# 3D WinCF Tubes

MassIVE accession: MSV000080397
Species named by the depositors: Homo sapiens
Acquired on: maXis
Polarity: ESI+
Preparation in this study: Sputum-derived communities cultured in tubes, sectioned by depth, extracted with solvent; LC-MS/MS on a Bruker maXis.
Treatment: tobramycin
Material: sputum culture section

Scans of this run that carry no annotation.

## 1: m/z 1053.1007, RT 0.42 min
+++ [> 30 %]: 922.010. ++ [10–30 %]: 132.100 923.008. + [≤ 10 %]: 115.087 121.065 129.051 130.155 134.999 136.076 138.089 175.118 190.012 925.024.

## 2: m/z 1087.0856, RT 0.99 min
+++ [> 30 %]: 922.007 923.012. ++ [10–30 %]: 166.087 167.092 924.016. + [≤ 10 %]: 83.031 120.082 168.037 168.089 170.047 210.048 922.126 923.210.

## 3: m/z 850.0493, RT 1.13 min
+++ [> 30 %]: 808.001. ++ [10–30 %]: 96.924 236.041 470.055 489.535 534.726 703.795 725.942 808.997. + [≤ 10 %]: 244.061 284.886 297.100 322.022 444.070 451.951 523.737 542.036 573.131 578.746 587.193 611.855 676.422 693.993 735.906 738.021 759.216 846.963 850.044.

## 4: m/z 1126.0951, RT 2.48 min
+++ [> 30 %]: 188.071 205.097. ++ [10–30 %]: 159.092 172.802 189.070 206.108 363.361 922.006 967.952. + [≤ 10 %]: 410.078 416.061 603.958 616.292 669.748 731.070 796.749 801.948 888.866 921.851 922.117 922.992 924.062 928.060 949.334 1015.855 1052.967 1093.958 1120.775.

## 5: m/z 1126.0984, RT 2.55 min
+++ [> 30 %]: 188.071 205.097 206.101. ++ [10–30 %]: 190.082 203.054 227.012 243.058 806.594 819.699 826.772 834.678 922.003 922.161. + [≤ 10 %]: 146.054 189.075 202.069 207.095 227.079 270.981 481.240 636.988 776.052 843.743 882.832 923.048 928.303 954.376 1081.175.

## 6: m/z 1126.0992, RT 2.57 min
+++ [> 30 %]: 188.070 205.097 206.100. ++ [10–30 %]: 189.074 500.467 922.011. + [≤ 10 %]: 112.899 129.905 132.077 144.086 146.054 159.089 186.995 190.080 203.054 206.156 207.142 227.079 319.213 432.178 515.932 783.101 787.273 887.433 923.021 923.180 943.983 1066.123.

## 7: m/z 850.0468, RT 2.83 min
+++ [> 30 %]: 808.003. ++ [10–30 %]: 135.000 189.105 234.105 249.909 279.141 314.098 327.183 408.233 425.190 446.137 447.125 470.236 483.113 614.345 629.175 647.112 676.030 700.871 732.222 733.088 752.211 807.425 810.004 810.065 846.359 848.359 850.037.

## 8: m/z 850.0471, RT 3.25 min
+++ [> 30 %]: 807.997. ++ [10–30 %]: 96.044 138.023 138.056 173.098 187.106 216.086 253.115 274.086 286.135 300.116 354.002 387.179 407.202 420.219 477.905 485.115 526.208 563.959 580.209 623.250 637.297 645.474 684.058 802.382 809.007 814.414 832.382.

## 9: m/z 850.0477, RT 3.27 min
+++ [> 30 %]: 807.996. ++ [10–30 %]: 204.085 207.119 244.128 258.142 342.079 345.141 379.950 383.690 565.210 568.168 588.221 591.217 610.291 648.194 675.994 808.176 809.001 812.334 834.391 847.476. + [≤ 10 %]: 129.050 242.117 324.058 407.197 501.281 605.199 606.790.

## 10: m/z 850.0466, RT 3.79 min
+++ [> 30 %]: 808.002 809.008. ++ [10–30 %]: 140.070 163.084 166.095 187.106 226.114 235.107 237.129 270.112 279.134 313.105 355.069 471.815 488.238 516.840 551.033 601.152 625.754 633.140 636.692 660.163 688.584 720.264 729.137 777.132 808.413 847.407.

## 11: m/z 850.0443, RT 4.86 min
+++ [> 30 %]: 807.998 809.003. ++ [10–30 %]: 110.069 135.002 167.060 229.065 300.143 333.759 352.026 390.999 506.113 574.916 589.188 590.333 599.107 646.677 660.908 669.661 688.631 769.002 786.715 786.911. + [≤ 10 %]: 337.696 349.026 396.865 402.908 465.223 612.257.

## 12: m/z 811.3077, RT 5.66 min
+++ [> 30 %]: 425.137. ++ [10–30 %]: 426.139 427.137. + [≤ 10 %]: 136.076 175.036 184.071 185.094 207.998 325.982 350.905 376.910 384.821 409.166 410.163 424.075 424.399 425.226 429.339 492.865 587.968 625.515 657.994 663.123.

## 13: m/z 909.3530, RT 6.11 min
+++ [> 30 %]: 437.194 499.160. ++ [10–30 %]: 438.198 491.137 495.151. + [≤ 10 %]: 214.033 222.245 341.235 439.201 440.198 471.178 472.160 474.253 489.132 492.136 492.218 493.132 494.167 496.153 497.149 497.767 499.263 672.875.

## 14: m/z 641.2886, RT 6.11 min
+++ [> 30 %]: 300.112 367.147 368.151 434.184 434.686. ++ [10–30 %]: 119.084 153.026 190.057 230.138 233.077 321.130 435.183 437.199. + [≤ 10 %]: 120.079 121.092 157.028 161.099 225.180 232.787 257.091 264.819 368.666 434.110 436.183 438.187 438.233 522.159 528.195.

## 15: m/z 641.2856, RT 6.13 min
+++ [> 30 %]: 233.075 300.111 367.147 367.658 434.185 437.189. ++ [10–30 %]: 115.104 119.083 161.104 166.041 173.116 225.058 227.204 230.136 242.058 254.102 368.153 434.689 435.188 438.195 489.196 527.168 622.109. + [≤ 10 %]: 159.120 175.049 220.078 309.122 437.280.

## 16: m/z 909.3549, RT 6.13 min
+++ [> 30 %]: 437.195. ++ [10–30 %]: 438.197 491.136 495.150 499.164 500.165. + [≤ 10 %]: 99.089 269.224 277.181 337.284 341.301 392.718 394.110 397.091 400.143 432.802 434.214 437.246 439.195 440.195 489.128 492.134 494.977 496.156 497.138 499.103 572.098 905.349.

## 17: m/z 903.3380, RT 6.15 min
+++ [> 30 %]: 489.134 491.136. ++ [10–30 %]: 627.525. + [≤ 10 %]: 119.081 135.110 178.894 281.148 294.147 337.098 393.893 415.220 432.232 437.193 438.204 471.173 485.190 486.268 487.807 490.138 491.392 492.145 507.140 508.153 509.185 522.186 628.522 782.550 823.083.

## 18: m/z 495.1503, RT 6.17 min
+++ [> 30 %]: 437.193 438.198. ++ [10–30 %]: 95.008 98.968 234.062 439.204 471.171 479.366 480.237. + [≤ 10 %]: 124.081 161.014 170.970 184.073 203.020 203.153 206.148 277.079 319.156 330.108 338.102 342.882 404.282 432.070 434.060 435.976 437.247 441.204 479.005.

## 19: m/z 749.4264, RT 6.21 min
+++ [> 30 %]: 437.197. ++ [10–30 %]: 119.085 158.018 184.079 228.109 281.140 396.003 438.197 439.211 605.554 606.559 650.164 673.334. + [≤ 10 %]: 97.986 131.061 140.060 173.124 197.115 289.146 321.030 335.224 404.334 415.210 447.141 651.371 669.321 711.955 728.310.

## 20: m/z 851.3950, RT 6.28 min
+++ [> 30 %]: 437.193 807.998. ++ [10–30 %]: 99.039 134.997 276.827 298.265 426.695 438.201 455.231 492.000 547.194 553.948 573.787 575.550 603.059 662.606 719.005 809.015. + [≤ 10 %]: 164.929 260.235 350.934 374.267 465.115 689.283 698.000 722.811 726.273 810.046.

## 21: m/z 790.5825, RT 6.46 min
+++ [> 30 %]: 184.072. ++ [10–30 %]: 117.091 157.121 164.013 175.131 233.176 605.547 606.549 702.877 788.612. + [≤ 10 %]: 109.097 118.098 155.011 159.147 169.093 178.004 185.069 186.074 199.169 227.180 258.874 275.034 349.257 371.067 432.889 510.698 606.606 787.616.

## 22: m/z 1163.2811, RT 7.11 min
+++ [> 30 %]: 242.282. ++ [10–30 %]: 219.100 243.290. + [≤ 10 %]: 242.101 245.064 250.852 265.220 285.181 343.802 436.918 455.163 457.218 484.861 570.349 593.548 635.648 643.541 688.776 774.529 860.441 922.013 922.998 976.033 989.006 1049.422 1072.218 1115.503 1133.073.

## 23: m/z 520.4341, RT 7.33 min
+++ [> 30 %]: 184.075 242.285 243.286. ++ [10–30 %]: 177.090 197.984 242.129 243.135 301.135 362.213. + [≤ 10 %]: 96.920 152.048 163.071 175.028 184.097 194.916 232.065 243.095 255.006 279.267 285.181 401.185 403.825 411.040 450.012 459.277 469.373 477.800.

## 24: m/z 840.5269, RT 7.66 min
+++ [> 30 %]: 146.983 184.072 577.527 723.478 782.565 783.581. ++ [10–30 %]: 173.113 219.112 235.003 282.285 367.191 503.339 542.491 576.509 578.517 579.515 599.508 605.527 659.585 712.321 712.427 721.500 725.579 780.571 781.561 784.578 821.014 836.649.

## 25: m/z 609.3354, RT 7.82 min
+++ [> 30 %]: 609.338. ++ [10–30 %]: 119.083 135.002 140.079 156.065 236.129 255.095 261.144 309.136 343.286 356.914 413.276 446.868 467.389 468.358. + [≤ 10 %]: 109.110 263.165 296.832 356.332 381.249 388.757 436.270 458.320 468.388 469.369 478.340 525.808 603.196.

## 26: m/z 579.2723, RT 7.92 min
+++ [> 30 %]: 579.276. ++ [10–30 %]: 119.087 120.090 135.080 288.119 436.237 561.264 562.264. + [≤ 10 %]: 96.082 117.053 175.038 198.858 236.924 251.119 256.255 260.986 267.091 343.032 396.354 408.412 441.321 445.192 486.679 501.361 509.580 575.407 577.421 577.541.

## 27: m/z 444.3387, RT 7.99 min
+++ [> 30 %]: 444.336. ++ [10–30 %]: 118.083 137.091 145.107 149.131 152.056 200.029 241.144 242.290 260.945 264.269 301.143 341.315 355.028 383.391 441.276. + [≤ 10 %]: 86.097.

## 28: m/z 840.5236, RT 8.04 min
+++ [> 30 %]: 184.073. ++ [10–30 %]: 109.101 115.879 175.031 185.068 186.089 216.091 577.514 578.532 601.522 723.504 727.583 747.245 782.566 783.567 836.672. + [≤ 10 %]: 139.074 146.985 155.009 192.033 242.281 575.490 636.320 655.549 677.642 723.693 762.598 781.421.

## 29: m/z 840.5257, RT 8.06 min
+++ [> 30 %]: 184.074 782.562. ++ [10–30 %]: 106.066 135.115 144.069 184.016 245.083 313.925 341.304 483.418 578.526 578.568 580.372 593.287 605.547 638.975 644.944 701.502 716.449 723.497 724.508 725.554 780.556 781.553 783.562 785.500 837.624 837.694.

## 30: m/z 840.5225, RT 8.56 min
+++ [> 30 %]: 184.073 782.570. ++ [10–30 %]: 81.069 146.976 185.073 204.092 506.354 577.372 577.517 578.530 599.524 666.520 678.464 709.516 723.491 778.591 782.629 783.558 786.584 836.619 838.590 840.515. + [≤ 10 %]: 48.991 99.079 144.996 145.051 185.987 578.620.

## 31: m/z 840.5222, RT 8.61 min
+++ [> 30 %]: 184.072. ++ [10–30 %]: 185.077 366.144 577.517 578.524 599.508 723.489 780.547 782.566 784.580 837.678. + [≤ 10 %]: 85.098 125.003 216.065 265.249 340.295 352.280 502.345 539.036 542.488 553.233 578.569 656.577 699.618 731.247 783.567 785.598 837.604.

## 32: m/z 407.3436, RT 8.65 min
+++ [> 30 %]: 184.073 407.341. ++ [10–30 %]: 147.113 163.149 176.060 195.119 264.267 264.301 316.136. + [≤ 10 %]: 124.992 142.938 149.022 207.869 211.019 220.090 223.093 250.175 257.262 266.280 289.241 295.003 314.165 318.070 355.222 361.219 361.302 368.391 405.341.

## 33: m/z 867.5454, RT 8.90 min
+++ [> 30 %]: 184.071 604.534. ++ [10–30 %]: 109.085 146.973 146.990 183.168 184.100 264.289 266.040 268.200 287.988 306.983 340.291 493.426 505.335 553.251 580.266 603.532 605.553 606.547 623.483 656.806 682.645 782.577 783.583 808.575 825.006 865.505.

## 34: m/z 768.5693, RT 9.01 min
+++ [> 30 %]: 184.074. ++ [10–30 %]: 146.982 625.514 627.529. + [≤ 10 %]: 85.005 86.098 164.005 185.076 194.999 267.267 313.274 341.307 585.482 626.525 628.533 629.537 707.504 709.512 766.568 768.577.

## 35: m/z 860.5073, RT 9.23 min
+++ [> 30 %]: 184.072 603.526. ++ [10–30 %]: 105.108 124.995 169.080 185.078 207.998 249.067 255.905 262.930 265.897 266.992 268.005 283.021 284.996 305.995 322.010 323.285 398.165 418.201 466.355 563.265 577.511 588.330 590.226 673.625 675.631 680.548.

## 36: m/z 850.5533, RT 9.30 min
+++ [> 30 %]: 184.073 807.993. ++ [10–30 %]: 95.084 185.081 363.145 426.133 560.278 577.516 661.606 661.721 662.616 662.683 666.576 782.573 783.574 784.570 789.485 794.612. + [≤ 10 %]: 267.999 284.005 288.150 322.025 605.542 663.707 667.214 684.017 723.502 724.510.

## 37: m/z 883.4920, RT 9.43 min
+++ [> 30 %]: 305.981 605.543. ++ [10–30 %]: 81.067 128.058 167.981 180.143 184.074 221.126 233.862 246.910 268.006 279.230 283.018 284.998 299.929 306.979 307.987 326.208 339.287 587.467 589.512 603.534 603.594 604.533 607.542 742.560 785.745 788.556.

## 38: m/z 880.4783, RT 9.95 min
+++ [> 30 %]: 283.999 284.999 305.982 880.480. ++ [10–30 %]: 83.086 133.082 174.130 184.073 184.100 205.104 225.872 247.232 268.005 283.028 306.981 341.304 470.153 564.274 576.496 577.522 603.543 603.586 617.516 759.571 761.377 763.504 782.563 860.485.

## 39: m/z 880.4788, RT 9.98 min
+++ [> 30 %]: 268.004 283.998 305.983. ++ [10–30 %]: 104.104 108.080 146.978 186.074 246.904 264.269 269.002 282.980 286.008 303.988 306.985 323.014 337.269 427.286 527.975 575.502 576.510 577.519 579.544 603.532 605.559 748.490 783.568 842.493 880.472.

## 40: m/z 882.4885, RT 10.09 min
+++ [> 30 %]: 305.982. ++ [10–30 %]: 104.105 306.986 307.982 604.538 605.543 611.465 823.634 880.475 882.497. + [≤ 10 %]: 169.093 204.092 233.187 268.009 275.202 285.000 303.996 307.053 379.284 403.251 508.580 519.500 553.298 564.464 599.078 603.538 642.568 760.108.

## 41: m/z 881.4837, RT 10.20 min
+++ [> 30 %]: 305.980. ++ [10–30 %]: 62.043 268.005 283.999 306.978 322.000 563.255 577.514 578.252 578.520 603.540 605.538 809.579 881.479. + [≤ 10 %]: 115.076 267.267 270.013 283.020 287.178 421.251 447.195 453.104 576.495 587.240 604.544 811.604 812.503 840.592.

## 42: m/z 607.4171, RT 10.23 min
+++ [> 30 %]: 607.416. ++ [10–30 %]: 95.089 115.072 133.098 223.147 264.172 281.181 299.303 311.219 311.292 327.257 327.308 327.335 383.180 388.181 441.225 446.913 457.298 464.262 467.390 495.279 533.360 544.964 565.569 585.021 590.216 604.588 605.602.

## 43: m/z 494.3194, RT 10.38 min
+++ [> 30 %]: 253.043 309.101 365.167 366.177. ++ [10–30 %]: 139.072 147.120 148.118 184.883 198.894 225.884 236.163 246.095 249.161 251.063 254.051 270.272 275.160 294.072 310.133 311.110 325.810 331.215 355.339 365.239 406.198 421.233 433.315 454.328.

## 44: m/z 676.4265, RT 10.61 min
+++ [> 30 %]: 79.053 264.266 674.507 674.658 676.430. ++ [10–30 %]: 91.051 109.101 124.089 131.035 133.082 135.113 206.139 243.173 252.268 269.256 289.261 325.275 383.336 391.262 430.765 495.266 559.518 578.530 591.458 655.466 673.518 673.627 674.608.

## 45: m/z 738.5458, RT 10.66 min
+++ [> 30 %]: 184.074 738.548. ++ [10–30 %]: 109.105 120.965 154.164 164.006 181.123 185.075 186.082 198.124 241.180 247.238 261.176 295.918 315.282 329.296 333.192 475.357 533.332 575.506 599.503 599.568 611.484 613.481 615.507 631.429 683.494 734.570.

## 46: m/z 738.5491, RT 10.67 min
+++ [> 30 %]: 164.007 184.074 738.548. ++ [10–30 %]: 82.867 96.120 120.963 121.096 132.984 147.007 164.152 186.074 195.153 282.214 307.203 341.216 361.280 433.228 458.273 464.352 536.505 550.495 577.515 578.522 598.503 620.515 680.532 697.469 736.789.

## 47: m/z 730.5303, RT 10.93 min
+++ [> 30 %]: 184.073. ++ [10–30 %]: 81.065 95.087 109.099 161.154 185.072 221.138 254.289 264.272 311.261 313.182 337.278 339.285 363.281 372.247 392.302 427.250 471.300 489.504 529.544 566.377 589.564 590.576 591.538 661.505 669.006 726.622 727.629.

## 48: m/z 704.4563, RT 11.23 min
+++ [> 30 %]: 704.457. ++ [10–30 %]: 83.082 87.057 99.081 107.102 117.091 119.082 137.135 157.124 167.134 179.069 184.070 184.100 184.891 265.248 312.320 331.127 339.283 364.262 451.133 466.423 469.975 545.362 548.388 581.008 613.584 647.575 663.484.

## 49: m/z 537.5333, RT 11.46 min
+++ [> 30 %]: 149.043 281.047 282.281 283.284 299.060 300.055 301.065. ++ [10–30 %]: 133.082 147.063 148.069 149.002 167.057 169.062 212.251 223.067 223.105 225.039 240.138 256.118 281.293 282.049 292.223 295.160 299.310 301.201 344.980 361.030 415.025.

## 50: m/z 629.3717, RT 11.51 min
+++ [> 30 %]: 629.369. ++ [10–30 %]: 174.153 175.133 182.107 234.162 333.098 349.037 372.105 401.352 441.204 442.215 495.264 497.262 498.299 609.407. + [≤ 10 %]: 157.120 213.106 218.973 219.059 253.114 254.051 277.972 339.129 355.061 424.128 435.319 440.206 500.836.

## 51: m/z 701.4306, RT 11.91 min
+++ [> 30 %]: 645.367 646.371. ++ [10–30 %]: 81.067 133.084 147.120 151.143 161.137 258.155 280.264 288.278 335.219 339.291 355.070 369.128 369.349 444.337 456.241 502.501 513.266 548.301 569.339 570.112 625.399 636.947 647.367 648.373 687.388 699.681.
